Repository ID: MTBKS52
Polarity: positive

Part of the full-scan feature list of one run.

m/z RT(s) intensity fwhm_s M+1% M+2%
158.964 359 1.4e2 72 10 -
1461.887 359 1.1e2 3 - -
659.198 365 5.4e1 4 - -
689.217 367 1.7e2 6 41 -
141.963 370 6.4e1 59 - -
113.966 370 6.6e1 65 - -
186.960 371 5.1e1 44 - -
557.168 373 6.7e1 6 41 -
689.218 376 6.4e1 2 - -
430.136 377 7.4e1 5 - -
481.321 379 5.2e1 5 - -
801.235 383 1.3e2 2 50 -
778.239 383 7.4e1 5 - -
761.231 383 1.4e3 5 38 11
557.167 383 6.2e2 5 37 9
796.269 383 3.0e2 5 38 16
873.184 384 1.2e2 4 49 -
729.204 388 5.4e1 4 - -
128.954 392 6.7e1 69 - -
186.962 405 5.3e1 9 - -
130.970 410 6.4e1 6 - -
186.959 411 5.4e1 26 - -
113.966 411 6.5e1 31 - -
141.965 411 6.1e1 4 - -
128.952 412 5.8e1 6 - -
141.963 417 6.1e1 16 - -
130.969 419 6.7e1 71 - -
128.955 419 6.1e1 14 - -
113.965 422 6.1e1 6 - -
331.084 423 3.7e2 7 19 -
527.156 425 1.6e2 6 35 11
527.162 425 1.8e2 8 33 -
275.202 428 3.5e2 6 - -
351.218 428 1.4e2 5 - -
276.209 428 8.3e1 5 - -
293.215 428 2.5e2 6 - -
710.372 428 2.0e2 4 54 17
364.138 428 1.5e2 9 - -
195.140 428 1.1e2 5 - -
383.156 428 7.4e1 6 - -
266.063 428 6.4e1 6 - -
128.957 431 5.3e1 4 - -
128.954 433 6.0e1 9 - -
527.159 436 1.1e2 7 - -
141.963 438 5.9e1 10 - -
186.962 439 5.4e1 19 - -
141.961 441 6.1e1 12 - -
186.963 442 5.6e1 10 - -
158.963 446 1.7e2 164 - -
141.965 449 6.2e1 7 - -
165.130 450 5.5e1 9 - -
366.155 453 8.2e1 6 - -
266.061 453 7.6e1 6 - -
387.176 453 6.6e1 6 - -
714.403 453 2.3e2 5 63 20
195.140 453 1.5e2 8 - -
277.220 453 1.3e2 6 - -
307.094 453 9.3e1 7 24 -
266.066 453 8.5e1 7 - -
149.134 453 6.2e1 7 - -
295.229 454 2.2e2 9 - -
353.236 454 1.4e2 6 - -
307.089 454 1.0e2 4 22 -
717.412 454 7.1e1 4 40 -
612.306 454 6.0e1 7 - -
385.171 454 6.8e1 10 - -
277.222 458 7.2e1 4 - -
601.323 458 7.0e1 5 - -
598.319 459 1.7e2 6 - -
599.322 459 1.2e2 4 - -
161.133 459 2.9e2 9 - -
197.156 459 1.2e2 5 14 -
179.143 460 3.9e2 9 17 -
482.237 460 3.1e2 6 46 14
269.087 460 1.3e2 9 - -
271.085 460 9.7e1 4 - -
485.248 460 7.8e1 4 - -
279.096 460 1.3e2 11 - -
238.068 460 1.3e2 10 - -
271.089 461 8.3e1 9 - -
141.963 469 6.7e1 15 - -
638.240 473 7.3e1 8 - -
549.309 473 2.1e2 11 34 -
638.250 473 7.5e1 6 - -
639.251 473 5.8e1 9 - -
567.320 474 1.1e2 8 32 -
301.259 474 5.7e1 11 - -
186.963 477 5.7e1 4 - -
141.962 481 6.8e1 12 - -
130.968 482 7.5e1 67 - -
130.970 489 5.6e1 4 - -
128.954 491 6.8e1 55 - -
141.963 497 6.9e1 9 - -
186.960 502 6.2e1 15 - -
130.968 503 6.3e1 9 - -
186.963 504 6.3e1 5 - -
113.966 525 8.0e1 85 - -
141.962 526 7.3e1 39 - -
130.969 526 7.0e1 62 - -
186.958 530 6.0e1 4 - -
158.964 531 1.5e2 80 - -
128.955 534 5.9e1 13 5 -
186.962 536 6.0e1 6 - -
474.248 540 8.3e1 11 - -
486.099 540 5.3e1 9 - -
105.072 541 9.4e1 14 14 -
387.182 541 7.5e2 18 26 -
466.228 542 1.1e2 16 38 -
409.168 542 8.8e1 20 - -
186.960 542 6.1e1 10 - -
418.228 544 1.1e2 18 28 -
121.067 545 7.2e1 17 17 -
404.217 545 7.1e1 5 - -
432.241 545 6.8e1 19 - -
186.963 550 5.5e1 5 - -
466.234 552 6.2e1 7 - -
141.963 553 7.2e1 17 - -
388.184 554 1.1e2 7 - -
128.952 554 5.4e1 16 - -
474.261 555 5.6e1 4 44 -
186.961 560 6.4e1 11 - -
128.956 562 5.6e1 9 - -
113.966 564 6.3e1 64 - -
141.962 565 7.3e1 12 - -
186.963 565 5.9e1 11 - -
186.958 571 6.6e1 10 - -
130.967 572 5.9e1 14 - -
186.961 579 6.4e1 18 - -
130.970 590 5.5e1 15 - -
186.956 592 5.5e1 10 - -
128.953 594 5.9e1 32 - -
186.962 596 6.0e1 13 15 -
141.963 597 7.2e1 54 - -
158.964 608 1.3e2 48 - -
130.969 609 5.5e1 47 - -
730.283 610 6.3e1 13 - -
113.966 612 6.0e1 100 - -
476.282 617 1.1e2 9 - -
186.963 617 6.1e1 9 - -
519.333 622 1.8e2 5 - -
694.405 627 7.9e1 11 - -
353.271 627 2.1e2 11 - -
699.365 627 6.9e1 8 - -
730.291 628 1.1e2 6 53 23
335.262 629 6.2e1 12 - -
476.280 632 2.4e2 13 - -
476.284 632 2.3e2 4 - -
186.962 632 5.4e1 5 - -
141.960 633 5.2e1 4 - -
477.286 634 7.0e1 12 - -
518.326 635 8.5e2 13 28 -
520.309 636 1.1e2 3 - -
141.959 638 5.4e1 4 - -
520.292 641 8.5e1 7 - -
277.220 650 1.4e2 9 - -
519.333 656 7.4e1 3 - -
505.263 657 7.7e1 16 37 -
333.246 658 2.8e2 23 26 -
186.966 661 5.8e1 8 - -
277.218 664 8.8e1 4 - -
277.221 666 8.8e1 4 - -
141.961 668 5.2e1 6 - -
522.296 673 1.9e2 9 - -
353.274 674 9.1e1 6 - -
558.173 676 5.4e1 8 - -
487.249 676 2.3e2 25 - -
333.243 677 2.7e2 10 22 -
469.241 677 1.0e2 9 - -
141.966 677 5.5e1 5 - -
505.261 678 1.0e2 10 22 -
335.263 678 1.5e2 29 - -
469.234 679 1.2e2 6 - -
478.295 680 7.4e2 13 30 -
522.320 683 2.2e2 8 - -
579.287 683 1.2e2 28 - -
520.339 684 1.8e3 11 31 -
469.237 685 8.2e1 10 - -
537.305 688 6.8e1 5 - -
353.273 689 1.7e2 12 - -
522.302 691 1.6e2 11 - -
337.278 691 6.5e1 10 - -
479.305 693 1.0e2 3 21 -
522.309 693 1.6e2 4 - -
537.303 693 5.7e1 6 - -
158.964 694 7.9e1 86 - -
469.238 697 5.7e1 6 - -
141.960 697 5.5e1 10 - -
279.241 697 5.3e1 6 - -
279.236 698 6.8e1 19 - -
579.283 698 5.5e1 3 - -
141.961 704 5.5e1 7 - -
522.280 704 6.8e1 3 - -
496.337 707 5.5e1 6 - -
522.286 710 6.8e1 11 - -
141.964 711 6.7e1 22 - -
113.965 713 5.1e1 32 - -
528.417 714 7.3e1 5 35 -
139.991 714 6.1e1 18 - -
484.390 714 1.2e2 14 32 -
423.340 715 6.1e1 8 - -
291.257 715 5.4e1 9 - -
440.363 715 1.3e2 16 28 -
313.245 715 5.2e1 3 - -
445.315 716 1.0e2 5 - -
396.337 716 8.1e1 6 - -
423.331 716 5.8e1 4 - -
335.276 716 2.0e2 19 - -
357.264 716 1.3e2 19 25 5
410.353 716 8.1e1 4 - -
454.377 716 7.5e1 4 - -
380.332 716 6.0e1 7 - -
401.292 717 1.8e2 19 - -
379.310 717 1.1e2 12 - -
366.328 717 9.4e1 4 24 -
410.351 717 9.5e1 13 23 -
415.305 719 5.6e1 4 - -
454.298 720 1.2e2 5 - -
396.330 722 6.5e1 3 - -
380.329 722 6.1e1 4 - -
498.375 723 5.4e1 4 - -
496.342 724 5.2e2 15 28 -
366.329 724 7.9e1 14 - -
396.335 725 6.0e1 6 - -
445.323 727 7.4e1 5 - -
498.385 727 5.7e1 6 - -
410.355 729 7.4e1 7 32 -
497.350 731 9.4e1 8 - -
335.280 732 1.1e2 4 - -
379.312 733 5.9e1 6 - -
497.345 736 7.9e1 9 - -
454.292 737 7.0e1 2 - -
522.359 745 2.4e2 10 28 -
141.964 752 5.8e1 5 - -
184.988 756 5.1e1 20 - -
473.341 760 5.8e1 10 - -
337.276 761 1.1e2 9 - -
141.962 763 5.9e1 10 - -
429.321 767 7.8e1 21 - -
184.987 772 5.6e1 14 - -
143.962 775 5.2e1 54 - -
184.989 780 5.5e1 9 - -
337.277 785 1.2e2 21 - -
184.987 787 5.6e1 11 - -
139.991 788 7.3e1 9 - -
337.274 792 9.9e1 4 - -
311.260 795 4.3e2 33 24 -
447.253 796 1.3e2 24 - -
465.263 797 1.7e2 18 - -
139.989 798 5.3e1 4 - -
539.190 799 7.9e1 16 - -
302.985 800 6.2e1 11 - -
312.264 800 1.1e2 16 - -
505.255 801 7.0e1 17 - -
539.198 803 8.3e1 6 - -
184.986 803 5.3e1 5 - -
483.276 804 6.9e1 21 - -
505.252 809 5.7e1 4 - -
184.988 814 5.7e1 7 - -
539.194 815 8.5e1 17 - -
184.986 816 6.3e1 7 - -
447.259 817 1.0e2 4 - -
336.333 819 6.7e1 4 - -
143.962 820 5.4e1 43 - -
465.269 820 1.2e2 7 - -
447.253 821 9.8e1 8 - -
505.253 821 5.7e1 8 - -
336.329 823 6.7e1 9 - -
312.269 824 5.6e1 5 - -
182.966 824 5.3e1 7 - -
184.988 826 7.3e1 39 - -
111.521 826 5.8e1 91 - -
139.990 828 8.1e1 45 - -
143.965 830 5.2e1 4 - -
140.994 836 5.2e1 8 - -
279.234 846 3.3e2 9 - -
280.243 846 9.2e1 5 - -
352.326 846 7.8e1 6 - -
335.157 846 1.5e2 9 - -
270.098 846 1.0e2 14 - -
505.256 847 8.2e1 26 - -
337.155 847 6.1e1 8 - -
465.264 848 3.8e2 47 28 6
311.259 848 1.2e2 4 - -
447.254 848 3.5e2 48 28 -
539.194 849 1.1e2 17 - -
311.263 854 1.2e2 18 - -
539.190 858 9.7e1 2 35 -
270.097 858 7.7e1 5 - -
184.991 858 6.6e1 6 - -
143.963 858 6.4e1 25 - -
539.199 860 1.1e2 7 - -
184.987 863 7.1e1 10 - -
313.278 864 1.4e2 13 - -
448.261 865 8.5e1 15 - -
541.202 866 7.2e1 21 - -
539.193 867 1.2e2 9 - -
466.270 869 8.6e1 16 - -
311.261 870 9.6e1 6 22 -
184.991 872 7.5e1 10 - -
313.278 873 1.2e2 23 - -
256.265 875 2.4e2 8 - -
539.197 876 1.1e2 20 - -
270.103 878 7.0e1 5 - -
637.309 879 5.7e2 6 39 -
654.333 879 9.5e1 5 - -
311.261 880 8.6e1 15 - -
184.989 880 8.1e1 13 - -
270.098 881 6.5e1 11 - -
448.259 883 6.8e1 6 - -
184.987 886 7.3e1 5 - -
541.202 887 6.0e1 13 - -
282.282 891 3.2e2 8 - -
283.290 891 6.0e1 8 - -
143.962 895 7.9e1 9 - -
223.992 895 5.3e1 4 - -
112.518 897 6.3e1 13 - -
284.915 898 5.2e1 8 - -
354.340 899 6.7e1 7 29 -
337.171 899 1.4e2 7 22 42
284.920 900 5.7e1 6 - -
243.889 901 9.9e1 14 - -
141.983 902 8.9e1 7 - -
243.889 904 1.1e2 20 - -
308.298 904 8.0e1 6 29 -
184.988 906 1.3e2 44 - -
111.522 908 1.6e2 47 - -
140.992 908 7.5e1 8 - -
313.277 908 6.8e1 15 - -
140.995 908 8.2e1 39 - -
112.016 909 4.6e2 57 - -
143.963 910 1.1e2 37 - -
100.509 911 2.4e2 47 - -
113.017 912 9.2e1 19 - -
284.915 912 6.3e1 14 - -
186.982 912 6.1e1 18 - -
111.016 913 8.1e2 67 - -
115.967 913 5.6e1 40 - -
223.991 913 8.2e1 15 - -
139.990 915 2.1e2 54 - -
245.882 916 5.3e1 23 - -
182.966 916 1.1e2 24 - -
113.017 917 8.5e1 37 - -
593.280 917 3.4e2 4 40 9
112.519 917 9.4e1 44 - -
100.013 917 6.3e1 47 - -
560.131 917 5.2e1 5 - -
371.102 918 1.0e2 5 36 -
334.314 923 1.1e2 7 29 -
144.984 925 7.0e1 51 - -
223.991 925 6.9e1 33 - -
140.997 927 5.7e1 5 - -
243.888 929 1.0e2 11 - -
182.964 931 8.7e1 8 - -
140.997 935 5.8e1 11 - -
184.988 937 1.1e2 9 - -
243.891 937 8.0e1 6 - -
182.967 939 8.1e1 8 - -
406.338 939 7.5e1 5 - -
338.344 940 1.6e2 14 27 -
141.985 940 6.0e1 4 - -
243.886 941 7.4e1 6 - -
143.961 942 8.1e1 11 - -
141.986 943 6.3e1 7 - -
140.994 943 6.0e1 11 - -
184.988 945 8.1e1 30 - -
182.965 945 7.0e1 20 - -
406.340 946 5.5e1 4 - -
395.224 946 2.4e2 3 25 52
243.888 946 7.1e1 22 - -
354.193 947 5.2e1 4 - -
284.293 956 8.8e2 5 - -
285.300 957 2.1e2 5 - -
143.963 958 6.5e1 19 - -
250.183 959 7.0e1 5 - -
293.285 960 2.6e2 5 - -
310.285 961 2.2e3 2 - -
311.310 961 1.1e3 3 - -
310.736 961 1.9e2 3 - -
312.317 961 1.9e2 7 16 -
619.613 961 1.6e2 4 54 19
310.813 961 1.3e2 3 - -
222.149 961 8.1e1 6 - -
338.342 970 1.2e2 7 - -
290.212 970 7.4e1 4 - -
336.319 970 1.5e3 3 - -
337.332 970 5.0e2 4 - -
319.301 970 4.0e2 4 29 -
268.228 970 7.7e1 3 - -
634.156 975 1.3e2 3 - -
642.212 975 5.6e1 3 - -
336.331 977 2.0e2 5 - -
337.330 977 5.7e1 5 - -
338.346 979 6.3e1 9 - -
144.985 980 8.7e1 60 - -
336.324 984 5.6e1 4 - -
610.189 987 1.4e2 11 63 55
624.205 990 5.2e1 7 - -
324.329 991 2.3e2 5 29 -
101.071 997 1.4e2 62 - -
279.166 999 7.8e1 3 - -
